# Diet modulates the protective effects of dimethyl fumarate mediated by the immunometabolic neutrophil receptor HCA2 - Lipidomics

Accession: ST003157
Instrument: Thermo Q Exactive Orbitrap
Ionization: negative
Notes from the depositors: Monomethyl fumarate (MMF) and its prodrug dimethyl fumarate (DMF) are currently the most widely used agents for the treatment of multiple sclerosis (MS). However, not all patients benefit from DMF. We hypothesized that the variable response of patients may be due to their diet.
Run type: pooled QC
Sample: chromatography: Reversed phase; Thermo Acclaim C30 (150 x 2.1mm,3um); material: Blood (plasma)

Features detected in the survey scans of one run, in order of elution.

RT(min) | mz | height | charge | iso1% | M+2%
1.24 | 582.8543 | 1.2e5 | - | - | -
1.27 | 496.7682 | 2.5e5 | - | - | -
1.27 | 333.0069 | 2.0e5 | - | - | -
1.27 | 1535.7557 | 1.9e5 | - | - | -
1.27 | 1167.6133 | 1.6e5 | - | - | -
1.27 | 476.8907 | 1.5e5 | - | - | -
1.27 | 359.1188 | 1.5e5 | - | - | -
1.27 | 1593.7123 | 1.2e5 | - | - | -
1.32 | 321.0432 | 2.7e5 | - | - | -
1.32 | 364.0236 | 1.9e5 | - | - | -
1.36 | 349.0001 | 1.5e5 | - | - | -
1.40 | 582.2717 | 5.9e5 | - | - | -
1.40 | 428.1111 | 4.3e5 | - | - | -
1.40 | 574.2389 | 3.1e5 | - | - | -
1.40 | 393.2545 | 2.8e5 | - | - | -
1.40 | 395.0958 | 2.7e5 | - | - | -
1.40 | 281.1391 | 1.5e5 | - | - | -
1.40 | 450.1181 | 1.4e5 | - | - | -
1.44 | 313.0651 | 5.3e5 | - | - | -
1.44 | 352.9966 | 2.6e5 | - | - | -
1.44 | 496.2737 | 2.4e5 | - | - | -
1.44 | 361.2020 | 1.8e5 | - | - | -
1.44 | 354.9936 | 1.8e5 | - | - | -
1.44 | 366.9852 | 1.2e5 | - | - | -
1.44 | 351.0213 | 1.0e5 | - | - | -
1.44 | 291.0664 | 7.7e4 | - | - | -
1.49 | 347.0028 | 3.8e5 | - | - | -
1.49 | 449.2757 | 3.1e5 | - | - | -
1.49 | 283.1549 | 2.2e5 | - | - | -
1.49 | 357.0291 | 2.2e5 | - | - | -
1.49 | 441.2435 | 1.5e5 | - | - | -
1.49 | 279.1270 | 1.4e5 | - | - | -
1.49 | 353.0103 | 7.6e4 | - | - | -
1.49 | 283.0248 | 5.1e4 | - | - | -
1.54 | 439.2467 | 3.3e5 | - | - | -
1.54 | 315.1273 | 1.8e5 | - | - | -
1.54 | 359.1891 | 1.3e5 | - | - | -
1.54 | 273.0728 | 1.2e5 | - | - | -
1.54 | 345.2069 | 1.2e5 | - | - | -
1.54 | 333.0229 | 5.8e4 | - | - | -
1.54 | 414.9877 | 4.8e4 | - | - | -
1.57 | 345.9997 | 1.9e5 | - | - | -
1.57 | 453.2860 | 1.8e5 | - | - | -
1.57 | 331.1914 | 1.8e5 | - | - | -
1.57 | 703.0380 | 1.1e5 | - | - | -
1.57 | 725.0209 | 1.0e5 | - | - | -
1.57 | 643.1045 | 8.0e4 | - | - | -
1.57 | 693.0841 | 7.1e4 | - | - | -
1.57 | 995.1304 | 6.1e4 | - | - | -
1.57 | 1010.0922 | 5.9e4 | - | - | -
1.57 | 256.0153 | 5.8e4 | - | - | -
1.60 | 405.2643 | 2.1e5 | 1 | 26 | -
1.60 | 556.3255 | 1.4e5 | - | - | -
1.60 | 687.0695 | 1.3e5 | - | - | -
1.60 | 373.0029 | 1.1e5 | - | - | -
1.60 | 659.0714 | 9.9e4 | - | - | -
1.60 | 418.9996 | 9.1e4 | - | - | -
1.60 | 671.1030 | 8.2e4 | - | - | -
1.60 | 1070.0256 | 7.3e4 | - | - | -
1.60 | 401.2542 | 6.4e4 | - | - | -
1.60 | 580.3259 | 5.9e4 | - | - | -
1.63 | 267.1600 | 4.5e5 | 1 | 17 | -
1.63 | 365.0233 | 2.7e5 | - | - | -
1.63 | 497.1670 | 1.9e5 | 1 | 27 | -
1.63 | 665.0866 | 1.7e5 | - | - | -
1.63 | 367.0201 | 1.3e5 | - | - | -
1.63 | 658.0683 | 1.3e5 | - | - | -
1.63 | 681.0542 | 1.1e5 | - | - | -
1.63 | 747.0069 | 8.9e4 | - | - | -
1.63 | 419.0787 | 8.1e4 | - | - | -
1.63 | 718.0013 | 6.7e4 | - | - | -
1.63 | 1032.0771 | 6.1e4 | - | - | -
1.63 | 298.0095 | 5.2e4 | - | - | -
1.63 | 621.1214 | 5.2e4 | - | - | -
1.63 | 733.9717 | 4.9e4 | - | - | -
1.63 | 753.0229 | 4.9e4 | - | - | -
1.66 | 341.9993 | 6.0e5 | 1 | 12 | -
1.66 | 300.0048 | 5.8e5 | 1 | 12 | -
1.66 | 335.0472 | 2.4e5 | - | - | -
1.66 | 680.0499 | 1.5e5 | - | - | -
1.66 | 501.3221 | 1.4e5 | - | - | -
1.66 | 309.0405 | 1.3e5 | - | - | -
1.66 | 709.0518 | 1.3e5 | - | - | -
1.66 | 696.0187 | 1.0e5 | 1 | 51 | -
1.66 | 702.0323 | 9.7e4 | - | - | -
1.66 | 674.0341 | 8.4e4 | - | - | -
1.66 | 649.1203 | 7.9e4 | - | - | -
1.66 | 761.3549 | 7.1e4 | - | - | -
1.66 | 438.2130 | 7.0e4 | - | - | -
1.66 | 711.9849 | 6.3e4 | - | - | -
1.66 | 1016.1052 | 5.9e4 | 1 | 102 | -
1.66 | 1054.0562 | 5.6e4 | 1 | 70 | -
1.66 | 683.0581 | 5.3e4 | - | - | -
1.66 | 1025.0535 | 4.9e4 | - | - | -
1.66 | 582.3417 | 4.5e4 | - | - | -
1.66 | 425.0166 | 3.8e4 | - | - | -
1.68 | 395.2436 | 2.6e5 | 1 | 24 | -
1.68 | 313.2383 | 1.8e5 | - | - | -
1.68 | 293.1756 | 1.5e5 | - | - | -
1.68 | 431.2202 | 1.1e5 | - | - | -
1.68 | 309.1707 | 7.2e4 | - | - | -
1.68 | 1048.0415 | 5.7e4 | - | - | -
1.68 | 1026.0579 | 5.3e4 | - | - | -
1.72 | 491.3376 | 8.1e4 | - | - | -
1.74 | 420.2180 | 1.3e5 | 1 | 41 | -
1.74 | 311.2226 | 1.0e5 | - | - | -
1.74 | 739.9883 | 5.2e4 | - | - | -
1.74 | 344.0159 | 4.8e4 | - | - | -
1.74 | 434.9734 | 4.7e4 | - | - | -
1.74 | 348.2332 | 4.3e4 | - | - | -
1.77 | 349.2380 | 8.3e4 | - | - | -
1.77 | 263.1651 | 6.5e4 | - | - | -
1.77 | 257.1759 | 5.4e4 | - | - | -
1.77 | 459.2100 | 5.2e4 | - | - | -
1.77 | 604.3263 | 4.0e4 | - | - | -
1.77 | 457.2127 | 3.8e4 | - | - | -
1.77 | 499.3077 | 3.6e4 | - | - | -
1.79 | 424.2471 | 2.5e5 | 1 | 21 | -
1.79 | 316.0442 | 1.3e5 | - | - | -
1.79 | 267.1137 | 6.7e4 | - | - | -
1.79 | 387.2751 | 4.8e4 | - | - | -
1.79 | 449.3271 | 3.9e4 | - | - | -
1.79 | 486.9873 | 3.8e4 | - | - | -
1.79 | 341.1967 | 3.6e4 | - | - | -
1.81 | 583.2567 | 8.1e4 | - | - | -
1.81 | 281.1757 | 6.7e4 | - | - | -
1.81 | 391.2851 | 6.3e4 | - | - | -
1.81 | 485.3269 | 3.5e4 | - | - | -
1.81 | 528.2940 | 3.5e4 | - | - | -
1.83 | 329.0388 | 3.7e4 | - | - | -
1.86 | 396.2155 | 4.5e4 | - | - | -
1.86 | 368.9847 | 3.5e4 | - | - | -
1.89 | 778.9672 | 4.2e4 | - | - | -
1.91 | 688.9977 | 9.1e4 | - | - | -
1.91 | 403.0655 | 7.0e4 | - | - | -
1.91 | 1077.9661 | 4.9e4 | - | - | -
1.91 | 375.2542 | 4.2e4 | - | - | -
1.91 | 510.2837 | 3.7e4 | - | - | -
1.94 | 283.1914 | 1.2e5 | 1 | 21 | -
1.94 | 295.1912 | 8.4e4 | - | - | -
1.98 | 457.3327 | 5.2e4 | 1 | 31 | -
1.98 | 333.1356 | 5.0e4 | - | - | -
2.00 | 277.1808 | 5.5e4 | 1 | 24 | -
2.00 | 350.1255 | 5.3e4 | - | - | -
2.00 | 377.1617 | 3.6e4 | - | - | -
2.02 | 297.1529 | 2.4e5 | 1 | 20 | 5
2.02 | 710.9797 | 1.4e5 | - | - | -
2.02 | 486.0702 | 3.9e4 | - | - | -
2.04 | 377.2698 | 2.1e5 | 1 | 29 | -
2.06 | 309.2072 | 4.8e4 | - | - | -
2.09 | 485.0691 | 1.6e5 | - | - | -
2.13 | 547.9574 | 5.6e4 | 1 | 23 | -
2.13 | 772.9539 | 4.8e4 | - | - | -
2.15 | 610.3156 | 7.5e4 | 1 | 35 | -
2.15 | 850.9324 | 3.5e4 | - | - | -
2.17 | 586.3156 | 4.7e5 | 1 | 36 | 9
2.17 | 526.2942 | 2.4e5 | 1 | 37 | 5
2.17 | 550.2949 | 4.7e4 | 1 | 40 | -
2.20 | 309.1742 | 2.7e5 | 1 | 17 | -
2.20 | 315.2539 | 1.3e5 | 1 | 18 | -
2.20 | 483.3118 | 5.9e4 | 1 | 47 | -
2.20 | 285.2072 | 5.3e4 | 1 | 20 | -
2.25 | 643.2892 | 7.3e4 | - | - | -
2.25 | 536.2997 | 6.9e4 | - | - | -
2.25 | 698.2906 | 4.6e4 | - | - | -
2.25 | 498.2630 | 4.4e4 | - | - | -
2.25 | 379.1563 | 4.3e4 | - | - | -
2.29 | 502.2940 | 6.4e5 | 1 | 30 | -
2.29 | 580.2869 | 2.4e5 | 1 | 27 | -
2.29 | 630.3028 | 1.1e5 | 1 | 43 | -
2.29 | 648.2745 | 8.9e4 | - | - | -
2.29 | 811.2970 | 5.4e4 | - | - | -
2.29 | 312.2263 | 5.3e4 | - | - | -
2.29 | 761.5065 | 5.0e4 | - | - | -
2.29 | 295.2277 | 4.0e4 | - | - | -
2.29 | 1029.6181 | 3.7e4 | - | - | -
2.33 | 311.2226 | 1.3e5 | - | - | -
2.33 | 687.2767 | 8.8e4 | - | - | -
2.33 | 979.6021 | 8.1e4 | - | - | -
2.33 | 716.2626 | 7.1e4 | - | - | -
2.33 | 474.2623 | 6.7e4 | - | - | -
2.33 | 986.2765 | 5.8e4 | - | - | -
2.33 | 502.2727 | 3.4e4 | - | - | -
2.37 | 353.2002 | 2.5e5 | - | - | -
2.37 | 455.3167 | 1.4e5 | 1 | 40 | -
2.37 | 424.2470 | 6.0e4 | - | - | -
2.41 | 429.3005 | 2.3e5 | - | - | -
2.41 | 344.0042 | 8.9e4 | - | - | -
2.45 | 327.2324 | 5.3e5 | 1 | 25 | -
2.45 | 1105.6462 | 4.6e5 | 1 | 60 | -
2.45 | 606.3024 | 3.0e5 | 1 | 31 | -
2.45 | 1179.6614 | 2.3e5 | - | - | -
2.45 | 397.2260 | 2.3e5 | - | - | -
2.45 | 1149.6345 | 2.2e5 | - | - | -
2.45 | 1031.6327 | 2.0e5 | - | - | -
2.45 | 911.3271 | 1.9e5 | - | - | -
2.45 | 626.3460 | 1.3e5 | - | - | -
2.45 | 674.2892 | 1.2e5 | - | - | -
2.45 | 582.3408 | 9.5e4 | - | - | -
2.45 | 742.2799 | 8.4e4 | - | - | -
